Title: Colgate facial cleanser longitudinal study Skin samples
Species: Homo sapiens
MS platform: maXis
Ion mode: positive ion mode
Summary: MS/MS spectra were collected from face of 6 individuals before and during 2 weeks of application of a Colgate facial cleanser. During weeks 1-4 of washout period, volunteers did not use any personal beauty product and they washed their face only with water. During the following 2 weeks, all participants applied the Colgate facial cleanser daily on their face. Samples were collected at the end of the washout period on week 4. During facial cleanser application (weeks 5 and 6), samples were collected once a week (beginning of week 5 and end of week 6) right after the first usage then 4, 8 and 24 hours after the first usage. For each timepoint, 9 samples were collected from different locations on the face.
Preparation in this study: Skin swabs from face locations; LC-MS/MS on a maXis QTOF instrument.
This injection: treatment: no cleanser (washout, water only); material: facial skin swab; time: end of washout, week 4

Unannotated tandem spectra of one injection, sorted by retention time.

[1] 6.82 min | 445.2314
STRONG	445.2270
MEDIUM	443.3293 389.1637
WEAK	315.0939 333.1031 179.0686 259.0331 390.1718 347.3080 277.0375 371.1563 364.3354 287.1071 343.1622 316.0954 425.3154 260.0361 202.9669 115.0932 345.1836 442.3926 397.1818 187.1121 344.1615 346.1751 236.1349 365.3426 372.1554

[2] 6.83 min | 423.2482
STRONG	180.9900 423.2544 293.1147 367.1918 237.0508
MEDIUM	311.1290 349.1770 198.9997
WEAK	162.9813 368.1982 238.0575 350.1822 255.0623 239.1463 294.1167 181.9945 421.3365 134.9859 369.1858 187.1175 256.0673 149.1329 278.0786 312.1218 408.2936 109.0994 152.9870

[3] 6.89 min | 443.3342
STRONG	443.3327
MEDIUM	309.2766 133.0880 127.1118 165.1335 425.3372
WEAK	163.1198 183.2108 169.1010 131.0923 179.1164 313.1662 161.1072 310.2843 425.3901 137.0553 189.1608 250.1716 441.2077 441.2461 162.1358 177.1177 218.1930 255.2374 303.1951 199.0924 269.1645 178.1676

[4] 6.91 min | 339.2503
STRONG	339.2486
MEDIUM	337.1006
WEAK	234.0502 195.1391 317.1985 293.2509 187.0938 303.2269 193.0558 149.0116 191.1736 312.1276 337.2719 209.0770 297.1636 319.2510 207.0956 165.0300 217.7912 189.0019

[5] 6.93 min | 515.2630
STRONG	515.2626
MEDIUM	513.3478
WEAK	435.3678 241.2178 177.1180 243.2184 175.1177 219.1296 265.1338 97.1041 436.3788 512.3328 162.1403 85.0997 453.2230 195.0988 442.3620 298.1441 142.9395 395.3176 227.1831 300.2478 455.3570 459.1935 311.1386 281.1819 319.2632 187.1001

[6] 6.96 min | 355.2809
STRONG	355.2780
MEDIUM	263.2384 245.2265 95.0819 337.2780
WEAK	85.1002 107.0844 246.2269 337.1762 273.2626 251.2069 179.0665 167.1379 335.2996 256.0054 165.1666 149.9883 297.2667 125.1344 155.1244 179.1700 183.1387 210.0478 280.2260 135.1193 305.2062 93.0678 239.2280

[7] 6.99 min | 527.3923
STRONG	527.3911
MEDIUM	509.4026 510.4132
WEAK	187.1538 189.1673 327.2006 319.1884 89.0564 245.1494 445.2621 525.3738 413.2717 161.1306 203.1918 221.1438 305.0995 328.1989 377.3370 490.3661 218.0749 121.0972 283.1814 111.0785 227.1405 319.1458 183.1501 451.3272 236.1398

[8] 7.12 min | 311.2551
STRONG	311.2528
WEAK	249.2210 278.2024 277.2173 83.0455 309.2436 178.1276 276.2786 275.2781 171.1370 139.1076 199.2100 293.2815 147.1147 244.2052 197.0824 219.2056 295.2584 257.2457 189.1583 246.2251 187.9819 259.2381 294.2797 150.0966

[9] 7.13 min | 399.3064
STRONG	399.3033
MEDIUM	397.2064 170.0995 379.3577 109.0973 335.3318
WEAK	319.1488 297.1685 311.2909 312.3083 159.0984 250.0384 379.2973 187.1100 107.0738 273.0554 326.2244 341.1631 397.2871 223.1314 342.1793 356.1871 397.2582 381.3466 367.0970 297.2912 143.1029 281.1892

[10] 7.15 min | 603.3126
STRONG	603.3148 523.4158
MEDIUM	524.4228
WEAK	483.3629 177.1088 327.1976 601.4086 239.0852 601.3633 347.2541 525.4269 89.0594 329.3109 161.1066 193.9879 259.0931 309.1400 541.4466 281.1696 587.4407 391.2249 484.3578 569.3864 271.1590 304.1120 247.1688 365.1602 526.4180

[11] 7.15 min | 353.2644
STRONG	353.2618
WEAK	331.3065 313.2994 351.2708 293.2794 308.2639 329.2019 351.2087 237.1438 155.1413 246.2284 301.0914 327.0764 332.2778 263.2338 165.0867 329.1392 207.1245 152.1476 307.2560 349.3129 285.0722 306.2432 220.9339 296.2766 135.1154

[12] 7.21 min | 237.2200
STRONG	237.2181
MEDIUM	219.2069 121.0975
WEAK	164.1469 220.2165 135.1107 178.1691 163.0727 127.1111 207.0600 165.1229 163.1417 139.1157 111.0815 134.8699 191.9910 97.0980 97.0610 167.1386 109.0971

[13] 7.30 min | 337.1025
STRONG	337.1073
MEDIUM	179.1075
WEAK	193.1256 317.3017 197.1151 95.0484 281.1062 333.1804 201.0873 331.1812 335.2800 318.2539 321.2682 335.3006 335.2536 291.2347 335.1787 303.2107 123.0419

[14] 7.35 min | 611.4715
STRONG	611.4777 415.2582 133.0837 177.1158 609.3925
MEDIUM	329.3013 285.2807 89.0576 221.1413 283.1781 608.4171 176.1049 345.2593 568.4563 177.0937 594.4509 95.0432 233.0902 310.1727 202.1207 413.3959 183.1168 175.1058 317.1823 608.4884 334.1715 210.0895 333.2382

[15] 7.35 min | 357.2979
STRONG	355.2567 339.2885 247.2426 265.2485
MEDIUM	355.3134 109.1026 159.1191 283.2586 340.2896 266.2567 109.0660 97.0994 137.0963 321.2169 243.0416 203.1117 239.0901 183.0704 245.2294 334.1716
WEAK	185.1454 297.1327 178.1694 332.3056 295.0986 223.1996 225.2108 333.1607

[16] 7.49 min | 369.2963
STRONG	367.2812 197.0772 123.0439 263.1211
MEDIUM	235.1278 367.1791 163.1448 237.1073 351.3313 123.0774 308.2687 189.1256 367.3262 309.0902 86.0564 133.1060 325.1719 197.1540 303.2341 267.1147 250.9903 157.0831 347.1666
WEAK	353.1715

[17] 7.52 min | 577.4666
STRONG	145.1190 262.9955 180.9877 505.2533
MEDIUM	235.0077 575.4030 319.0685 244.9902 146.1221 216.9950 449.2081 575.3065 291.0652 574.2979 575.3621 264.0020
WEAK	206.1321 207.0037 427.3393 523.2739 199.0989 211.1331 344.1826 375.1227 217.9937 311.2164 235.1036 449.1833

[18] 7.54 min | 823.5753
STRONG	823.5699
WEAK	820.6208 821.4766 529.2847 822.0194 819.6030 821.5399 821.6192

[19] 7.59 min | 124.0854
STRONG	124.0877
MEDIUM	123.0933 124.0381
WEAK	123.9575

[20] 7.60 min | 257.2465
STRONG	257.2435
WEAK	101.0990 117.0939 101.0593 113.1283 85.0999 255.2289 210.1046 97.0979 237.2215 222.1851 149.1266 254.9258 201.1766 240.2532

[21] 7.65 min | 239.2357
STRONG	95.0852 239.2392 83.0853 85.0998 123.1166 81.0705
MEDIUM	97.1020 109.0999 125.1346 96.0891 111.1148
WEAK	99.1168 137.1303 151.1453 138.1339 181.0777 221.2263 127.1439 84.0849 126.0957 139.1400 125.0928 175.1414 165.1620 223.1341 126.1377 180.1439 182.1203

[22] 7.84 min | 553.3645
STRONG	551.3832 553.3586
MEDIUM	265.2495 296.1500 87.0405 177.1171 197.0827 232.1228 550.4203 97.1038 91.0565 266.2578 137.0984 283.2722 97.0678 551.4461 550.8790 83.0891 89.0593 183.1080 139.0753 111.0793 147.1075 481.2481 326.8374 457.3576 551.2768 393.2163

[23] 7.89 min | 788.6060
STRONG	788.6059 437.2277 391.2875 221.1431 177.1067 449.3188 706.5039 184.0748
MEDIUM	178.1350 415.2890 365.1896 785.5339 287.2365 474.3173 438.2374 340.9984 367.2134 718.5005 771.5840 435.2478 450.3312 259.2257 133.0849 193.1210 447.3221 785.4951 727.5601 472.3498

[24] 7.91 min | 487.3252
STRONG	485.3806 487.3210
MEDIUM	209.0820
WEAK	484.3852 177.1066 97.1032 485.3206 289.1615 235.1409 111.0801 195.1464 481.2304 440.3682 97.0620 476.8383 325.3094 281.2437 294.2421 441.2347 457.3115 303.1041 75.0434 459.2082 138.8358 484.2125 167.1813 295.2933 366.3028

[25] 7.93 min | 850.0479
STRONG	807.9980
MEDIUM	850.0480 808.9966 675.9742
WEAK	563.9780 543.9503 676.9872 431.9531 847.6213 805.5104 326.1754 279.1618 583.9784 227.9323 411.9345 491.3456 655.9838 169.1199 343.1710 273.2004 419.3385 465.3328 432.9534 433.2528 504.3582 606.4083 293.1545 321.2490

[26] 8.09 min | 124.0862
STRONG	124.0859
WEAK	105.9563

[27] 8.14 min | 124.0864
STRONG	124.0862
WEAK	105.9521

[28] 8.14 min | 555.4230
STRONG	555.4211
WEAK	553.3948 111.1172 371.0950 271.1681 173.1390 457.3361 407.1984 331.1847 519.3838 111.0756 553.3362 115.0754 218.1309 449.2576 553.4563 102.0775 329.1505 254.1431 477.2761 199.1440 552.4698 386.2500 282.1923 464.3797 178.1166 499.4186 111.0375

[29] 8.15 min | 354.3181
STRONG	354.3147 331.3007
MEDIUM	332.3001 147.0895 76.0774 235.1299 352.2159 169.0570 170.1083 313.3005 333.2930 181.0906 215.1301 203.0352 233.1948 274.1489 322.2773
WEAK	352.2816 265.1817 337.1588

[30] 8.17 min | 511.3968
STRONG	511.3962 508.4398 195.1769 508.3585 509.3507
MEDIUM	211.0923 106.0754 167.0649 123.0422 374.2968 385.2706 153.0490 230.1313 165.0853 133.0992 209.1190 507.2670 464.0012 225.0998 157.0984 297.2068 495.3869 87.0424 235.1375 350.3607 509.2570 353.3026 228.1346

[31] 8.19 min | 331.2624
STRONG	121.0920 175.1108 285.2177 135.1140 119.0848 133.1001 137.1324 289.2263 161.1146 174.9825 219.1323 241.1725 207.1094 83.0121 233.1494 203.1797 146.0897 149.1256 139.9881 170.1068 187.1501 149.0369 179.1900 240.2643 177.1567 314.2725 93.0595 192.1119

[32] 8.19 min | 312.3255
STRONG	312.3285
MEDIUM	270.2808
WEAK	136.9511 253.1014 253.1348 310.2059 310.3123 294.2073 159.1091 169.1141

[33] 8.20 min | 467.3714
STRONG	467.3702 465.2605 138.0657 295.1654
MEDIUM	341.3050 465.3621 225.1718 119.0494 217.1190 97.1001 171.1172 231.1452 291.1988 185.1055 424.3390 159.1172 93.0682 140.1148 191.1771 435.1918 83.0850 153.0918 205.0122 263.2075 205.1843 309.0339 175.1461 225.0716

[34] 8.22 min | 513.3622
STRONG	511.3958 297.2173
MEDIUM	178.1186 228.1301 160.0727 311.1748 113.0570 270.2451 311.0867 311.1478 494.4915 283.2715 295.1451 99.0443 305.2637 310.1733 364.2913 183.0783 279.1687 249.1443 494.4036 235.2425 465.3837 321.3304
WEAK	395.2458 271.1838 284.2487 457.3469

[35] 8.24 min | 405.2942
STRONG	405.2936
WEAK	149.0540 159.1139 403.3099 197.0325 223.1302 403.1866 175.1179 365.1327 197.0155 362.2374 362.0663 265.0097 302.0529 289.1310 233.1592 123.0352 388.2472 369.0152 279.1852

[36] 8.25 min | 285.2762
STRONG	285.2751
WEAK	181.1566 89.0565 169.0807 117.0903 123.1145 279.9130 139.1095 127.1470 283.2273 131.1073 249.2094 267.1538 269.1956 135.1179 233.8926 251.9025 85.1003 265.1420 267.1996 163.1242 261.8867 209.1874 268.9681

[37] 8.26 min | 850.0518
STRONG	807.9938
MEDIUM	675.9761 850.0548 809.0079
WEAK	193.1290 431.9390 847.5832 299.9229 319.9315 451.9538 248.9107 420.1574 635.9781 438.1914 253.9809 391.2037 809.9977 411.9251 259.1681 99.0411 233.8974 789.9971 220.1326 265.9557 235.1268 333.2379 563.9714 561.9775

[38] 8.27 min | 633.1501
STRONG	633.1485 631.4622 631.3470
MEDIUM	358.0609 281.2387 631.4219 349.2219 131.0684 227.0421 372.0965 87.0419 241.2007 301.1861 559.4171 237.0712 285.0562 451.3117 95.0812 171.0842 277.1359 630.0958 224.0665 109.0616 185.0727 205.1006 327.1351 401.2269 183.1296

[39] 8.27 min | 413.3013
STRONG	123.1154 411.3330 411.3849 411.3049 141.1159 349.3158 265.1357 366.3763 411.1888 187.9838 411.2317 165.0558 411.1616 393.2876 291.2299 339.1931 395.3966 332.2908 372.1901 167.0995 395.3167 411.2595
MEDIUM	207.0687

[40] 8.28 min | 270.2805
STRONG	253.0989 225.1001 107.0611 251.2367

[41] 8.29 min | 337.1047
STRONG	298.3061 109.1005 184.1655 127.1156 283.2530 107.0441 254.1309 317.2094 221.0930 265.2121
MEDIUM	257.2534 268.2654 279.1115 284.9193 335.1781

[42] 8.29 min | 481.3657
STRONG	481.3598
MEDIUM	221.1450
WEAK	87.0447 339.1800 137.0517 325.3066 227.1270 441.3062 255.1090 421.2382 256.3007 225.1031 393.3177 383.2050 191.0652 233.1647 461.4067 479.2055 462.3093 237.2166 443.2824 463.3583 478.4273 479.3128 445.2138 195.0634 479.6858 478.7240

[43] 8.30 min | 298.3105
STRONG	298.3066 257.2463
MEDIUM	229.2182
WEAK	258.2510 181.0839 251.1699 104.0792 238.0786 158.9633 173.1278 233.1489 247.2260 259.2463 163.1128 191.1836 257.8573

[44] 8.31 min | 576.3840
STRONG	576.3876
MEDIUM	569.3192 153.1634 97.0623 192.1270 261.1299 557.4212 237.1579
WEAK	573.9006 87.0809 161.0611 143.0696 199.0571 574.3875 313.1731 333.1799 371.2066 225.1546 486.3327 178.1153 365.2348 412.3561 358.2696 570.2670 133.0807 89.0610 243.1246 327.3784

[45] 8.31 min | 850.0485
STRONG	808.0076
MEDIUM	850.0527 808.9893 675.9775 847.5629 229.2014 317.9397
WEAK	339.9316 472.9826 246.9189 328.9723 514.3710 253.1370 335.9671 395.3446 809.9369 848.4962 415.2847 388.9806 583.9724 371.1609 505.2272 296.9900 695.9845 109.1000 233.1722 384.2405 251.1828

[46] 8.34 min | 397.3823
STRONG	397.3767
MEDIUM	161.1337 147.1152 109.1003 275.2647 217.1949 257.2265
WEAK	395.3514 237.1149 135.1134 219.2159 179.1831 215.1825 285.2489 306.2133 111.0800 294.2323 125.1241 162.1380 189.1666 117.0911 263.2900 243.3048 133.1050 107.0847 229.1931 243.2004 175.1443

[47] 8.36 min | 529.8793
STRONG	177.1062 377.2197 173.1034 297.3125 509.3662 277.1681 197.2251 298.2807 378.2049 469.3693 189.1551 256.1503 525.2775 268.1518 434.3901 423.2484 324.2615 222.1351 465.2455 233.1735 257.2375 277.1315 473.3884 321.2578 275.1565
MEDIUM	419.2329 365.1392 333.1778

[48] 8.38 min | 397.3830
STRONG	397.3885
MEDIUM	315.2996 147.1130 170.0843 97.0993 91.0552 163.1512 172.9982 201.1667 236.9901 339.1481 225.2705 98.1021 395.3003 167.1754 190.1429 189.1607 95.0868 142.1175 175.1522 357.1031 369.2004 277.2072 281.1481 273.2616 325.2906 377.3522
WEAK	243.2066

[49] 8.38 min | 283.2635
STRONG	283.2600 97.1029 135.1196 137.1328 238.2242 109.1058
MEDIUM	125.0990 219.2107 220.2136 171.1376 121.0996 139.1131 223.0911 95.0863 237.2170 126.1327 227.1969 195.2112 234.2229

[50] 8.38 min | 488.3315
STRONG	488.3244 133.0823
MEDIUM	235.1260 177.1114 89.0606 90.0623 481.2583 237.1069
WEAK	425.3592 241.0242 478.3334 473.3823 477.3352 107.0660 377.2098 236.1300 273.1631 188.0964 201.1431 341.2827 369.1964 129.0519 285.1294 426.3400 234.1291 375.1953 426.3849 343.2942

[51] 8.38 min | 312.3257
STRONG	238.2216 98.0672 153.1295 141.1014 293.2801 143.1078 256.2369 157.1202 138.0619 293.2043 111.1170 269.2628 113.0825 310.3099 295.2542
MEDIUM	211.1676
